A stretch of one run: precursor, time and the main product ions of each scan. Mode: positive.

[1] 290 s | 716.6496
70.067;21 72.082;8 84.046;12 84.082;38 86.098;36 101.072;16 102.054;13 110.072;71 120.081;55 121.085;8 129.103;100 130.066;20 130.108;13 132.083;11 136.076;75 143.119;15 156.078;9 159.094;54 160.098;10 171.113;8 173.129;13 183.153;18 187.147;8 195.091;19 199.182;13 201.125;12 211.147;11 216.104;9 217.136;9 223.111;33 242.118;9 251.102;9 257.157;9 258.151;8 267.120;8 443.281;8

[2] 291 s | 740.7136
70.067;7 72.083;16 84.045;20 84.081;22 86.098;65 101.071;11 102.056;13 104.054;8 110.072;45 120.082;52 129.103;100 130.067;10 130.106;9 132.081;6 136.077;22 143.120;16 159.093;39 170.063;7 171.113;8 173.129;10 183.150;12 186.089;8 186.129;6 187.074;10 199.182;6 200.142;6 201.125;11 211.144;6 212.107;7 213.158;6 217.086;9 223.106;8 228.136;12 229.123;9 231.126;11 258.153;6

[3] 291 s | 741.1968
70.067;14 72.083;12 84.046;24 84.082;18 86.097;71 87.102;8 101.072;16 102.056;12 110.072;51 120.082;72 121.086;8 129.104;100 130.066;22 136.076;41 143.118;21 155.116;8 157.100;8 159.093;41 159.115;10 170.060;8 173.130;8 183.114;11 183.151;12 185.166;8 186.129;8 187.074;12 187.143;9 195.087;8 200.140;15 201.127;12 203.122;8 211.113;8 217.083;11 223.109;13 228.138;15 231.125;10

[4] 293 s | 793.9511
70.067;24 72.083;25 84.045;24 84.083;37 86.098;68 101.074;9 102.057;16 110.073;58 111.075;9 120.082;77 129.103;100 130.066;22 136.077;63 137.081;8 141.102;8 143.120;8 159.093;50 167.083;10 169.097;8 173.129;8 183.151;16 185.129;8 186.126;9 195.092;12 201.124;26 213.091;10 217.085;11 217.135;9 223.110;10 228.135;8 229.118;13 235.115;10 244.100;8 258.156;9 267.143;9 300.163;8

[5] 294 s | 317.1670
97.067;6 105.035;43 109.100;8 113.059;6 145.101;5 149.061;100 150.066;14

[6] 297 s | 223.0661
119.087;15 169.033;10 191.003;37 207.034;37 209.012;100

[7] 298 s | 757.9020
70.067;18 72.082;15 84.046;10 84.082;34 86.097;69 87.055;12 101.071;12 102.055;13 110.072;49 120.081;98 129.066;12 129.103;100 130.065;27 132.082;12 136.076;41 141.104;10 143.119;18 159.093;55 169.099;13 169.135;20 171.115;14 173.130;21 183.151;11 185.167;14 186.125;10 187.109;9 197.128;14 201.125;29 212.104;9 213.091;12 215.141;13 226.120;14 240.136;12 244.130;13 288.135;8 359.161;9

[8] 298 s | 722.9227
70.067;17 72.082;15 84.046;21 84.081;39 86.098;84 101.073;8 102.055;11 104.054;14 110.072;42 120.082;100 121.082;9 129.103;93 130.067;25 132.081;12 136.077;53 141.102;10 143.082;8 143.119;21 155.080;12 157.098;10 159.094;40 169.098;13 169.136;11 171.115;12 173.129;21 183.151;9 195.091;10 197.129;9 201.123;22 213.091;13 217.136;11 225.105;9 226.123;11 229.122;9 244.134;11 300.161;12

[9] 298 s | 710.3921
70.067;14 72.082;26 84.046;23 84.083;57 86.098;59 101.073;15 102.055;14 104.053;17 110.072;34 120.082;100 123.044;11 129.103;98 130.067;32 130.105;15 132.083;18 136.077;38 143.121;24 159.092;48 169.097;21 171.115;17 173.131;13 183.120;10 186.125;10 187.107;10 195.090;12 200.141;13 201.125;19 203.102;10 212.104;10 215.141;13 231.124;17 240.136;10 242.192;10 244.096;12 244.133;11 300.161;11

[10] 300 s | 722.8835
70.068;20 72.082;20 84.046;20 84.082;35 86.097;56 101.070;11 102.055;22 103.056;11 104.053;11 110.072;58 120.081;94 129.103;100 130.066;20 130.106;10 131.082;10 136.077;40 141.105;11 156.077;10 157.135;11 159.092;34 160.095;10 169.134;13 171.113;14 173.130;10 185.163;13 195.089;12 201.125;25 212.107;12 213.089;10 217.137;11 226.123;13 229.121;12 230.116;11 244.137;12 255.122;11 325.192;12

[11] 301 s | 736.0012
70.066;20 72.082;8 84.047;20 84.082;30 86.098;54 91.056;7 101.071;9 102.056;15 104.054;9 110.072;41 120.082;50 129.103;100 130.066;30 132.082;17 136.077;41 143.118;11 155.120;8 159.093;64 167.084;11 169.135;10 170.062;9 171.114;10 181.100;10 183.149;18 187.109;11 195.090;8 201.126;13 211.145;15 215.141;13 226.121;8 229.122;9 231.124;11 233.095;7 238.119;8 256.135;8 258.161;7

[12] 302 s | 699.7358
70.067;19 72.082;10 84.046;21 84.083;26 86.099;31 102.057;10 104.054;16 110.072;42 120.081;50 129.103;100 130.065;45 132.081;17 136.076;38 153.102;9 155.083;8 159.093;97 160.098;13 167.082;8 173.091;8 173.131;9 183.149;14 187.088;15 195.088;12 195.111;8 200.140;12 201.124;11 215.141;11 226.122;12 231.100;8 231.128;13 235.112;8 241.139;8 243.136;11 244.096;10 256.132;9 310.217;8

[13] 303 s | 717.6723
70.067;26 72.083;15 84.046;20 84.082;42 86.098;65 101.073;13 102.054;17 110.072;46 120.081;53 123.044;10 129.066;10 129.103;100 130.066;57 130.107;10 132.082;23 136.076;61 143.119;11 159.093;98 160.097;12 171.115;17 173.130;16 183.114;15 183.151;19 186.125;11 201.127;10 209.081;10 211.147;14 215.140;19 217.138;10 226.122;14 228.132;10 231.126;10 238.122;11 240.136;12 244.103;10 297.158;11

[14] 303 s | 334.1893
105.035;24 109.104;8 123.045;4 133.101;5 149.060;100 150.061;14 193.085;6 195.092;4

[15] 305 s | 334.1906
105.034;20 106.038;5 123.084;7 131.073;5 149.060;100 150.065;11 181.090;4

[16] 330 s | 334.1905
105.035;19 123.082;11 149.060;100 150.066;16 157.017;5

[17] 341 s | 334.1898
97.069;11 105.034;32 107.086;5 123.080;7 149.060;100 150.064;11 165.092;7 171.032;5 181.086;6 193.041;6 277.148;8

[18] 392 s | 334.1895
97.066;16 105.034;29 109.064;7 111.082;5 123.080;9 131.072;5 149.061;100 150.063;8

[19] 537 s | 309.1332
60.047;65 85.100;48 95.085;29 107.086;29 109.101;35 121.064;27 123.079;87 125.098;27 137.058;28 159.112;27 165.048;32 181.082;34 192.999;36 193.085;31 221.115;29 237.109;39 249.113;28 251.085;37 251.124;34 307.153;100 307.193;36 309.132;42

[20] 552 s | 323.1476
60.047;40 71.087;22 86.097;35 107.085;14 109.065;13 109.102;17 111.041;22 123.080;34 135.079;12 135.116;19 137.095;16 139.112;12 163.111;17 193.002;20 193.081;27 207.139;13 251.125;19 252.104;12 252.124;12 256.267;20 265.105;18 284.299;30 321.135;22 321.166;31 321.205;14 323.150;100

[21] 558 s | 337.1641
60.046;9 81.071;6 83.087;20 88.078;6 95.085;12 97.101;11 100.076;14 107.086;12 109.101;8 111.083;8 114.091;6 121.102;14 123.116;10 125.094;9 128.106;10 135.080;6 135.116;11 136.121;6 137.096;7 139.116;7 149.134;20 165.091;7 181.084;13 193.084;15 209.079;11 219.100;6 223.092;10 277.142;12 279.117;6 284.295;100 285.300;9 296.332;7 303.305;9 335.183;14 335.222;13 337.162;11

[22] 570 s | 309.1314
60.046;73 109.101;100 119.086;45 121.062;45 123.041;94 123.081;53 135.117;36 137.058;67 137.095;52 138.063;44 181.085;44 193.085;51 218.868;52 251.086;42 251.126;57 253.139;40 307.152;65 307.224;36

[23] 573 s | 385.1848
81.069;11 95.085;10 97.064;10 97.102;11 100.078;12 109.100;15 111.116;9 121.062;54 121.101;12 123.042;68 123.079;17 137.058;30 137.097;10 139.072;8 165.089;7 177.089;10 179.069;14 179.103;15 181.084;21 183.063;50 193.084;11 195.100;14 197.078;19 207.062;7 207.099;8 209.080;9 223.094;8 225.079;8 251.126;10 253.104;9 255.122;100 256.121;9 295.157;9 321.314;8 338.342;15 385.181;13

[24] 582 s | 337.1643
60.046;28 72.081;33 83.085;39 95.086;39 97.064;40 99.044;36 107.087;28 109.064;44 109.101;25 121.100;35 123.041;59 123.079;51 123.113;28 125.094;45 133.104;31 135.117;26 137.060;38 137.097;38 139.111;30 163.074;40 181.083;42 193.001;27 193.083;65 209.080;35 221.113;29 223.095;46 223.130;29 249.108;26 251.127;31 263.163;26 277.141;76 279.157;39 335.144;52 335.188;75 335.218;70 337.162;100

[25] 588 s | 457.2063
74.096;9 95.088;10 97.065;11 99.046;9 109.064;11 109.100;10 121.063;24 123.041;100 123.080;20 137.057;46 138.063;22 139.073;10 165.052;17 177.087;9 179.069;14 179.104;19 181.085;17 183.063;42 193.086;20 195.088;53 197.077;14 207.098;21 209.079;28 223.097;14 235.131;9 237.109;25 251.123;13 253.106;15 255.121;44 265.103;9 267.121;18 269.139;28 270.135;10 325.168;12 329.159;10 455.231;15

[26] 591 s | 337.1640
71.088;27 81.072;70 83.085;39 97.064;44 109.100;95 116.077;27 121.060;44 121.101;38 123.040;85 123.080;72 123.118;40 133.099;32 142.120;45 149.135;33 163.074;36 165.089;31 177.090;39 181.082;34 193.084;100 205.084;63 205.121;35 209.078;45 223.100;43 249.112;40 277.140;91 277.175;36 279.155;48 284.294;50 335.139;33 335.185;85 335.222;47 337.164;83

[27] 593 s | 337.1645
60.046;55 79.057;29 83.086;28 95.086;98 97.062;30 100.075;30 109.099;60 111.079;41 123.081;81 125.021;31 135.117;48 137.095;54 139.112;58 142.121;41 151.075;41 165.090;36 169.087;32 181.083;35 183.060;30 193.084;74 203.104;37 209.081;94 221.118;29 223.094;42 249.142;37 265.107;43 275.130;34 277.101;29 277.142;58 279.157;66 284.292;36 307.152;29 317.215;37 335.183;100 335.219;83 337.164;82

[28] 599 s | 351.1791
60.047;30 69.071;31 91.055;19 109.101;71 123.041;65 123.082;46 137.056;30 137.096;32 156.138;23 163.071;23 165.051;25 177.126;20 179.067;23 181.081;55 193.085;63 195.087;24 201.047;20 205.086;22 207.102;25 209.077;30 221.080;22 221.113;43 223.091;41 223.135;22 235.130;24 284.297;36 289.135;24 291.123;25 291.156;27 293.133;37 295.153;40 333.167;20 349.162;61 349.197;58 349.244;25 351.180;100

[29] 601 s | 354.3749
60.048;11 71.087;8 85.102;8 95.086;16 97.065;14 97.100;6 105.068;7 107.087;9 109.101;11 113.058;7 121.061;11 123.038;10 123.083;8 125.018;5 137.096;9 138.099;8 149.096;6 149.132;6 165.052;5 165.090;7 179.069;6 179.104;14 181.083;13 207.065;6 209.077;17 221.114;11 223.093;20 235.093;7 235.135;11 265.146;11 266.153;6 284.298;23 295.149;6 352.361;74 354.377;100

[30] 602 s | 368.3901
60.047;17 97.065;15 100.112;13 109.065;11 109.101;11 111.077;7 113.058;8 121.063;26 123.041;25 123.079;28 123.117;17 124.047;7 149.096;7 153.052;9 159.114;8 163.072;18 165.051;12 165.098;9 179.068;13 179.104;13 181.082;18 183.061;28 193.083;16 195.103;12 197.081;12 209.078;36 221.114;9 223.095;23 237.108;31 239.088;10 249.107;7 255.118;13 279.154;8 309.133;8 366.374;100 368.385;18

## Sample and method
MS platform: maXis
Run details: run type: blank
Dataset: Rat Pelvic Floor Muscles Test Dataset Upload 2
Tags: rat, pelvic floor muscles, pregnancy
MassIVE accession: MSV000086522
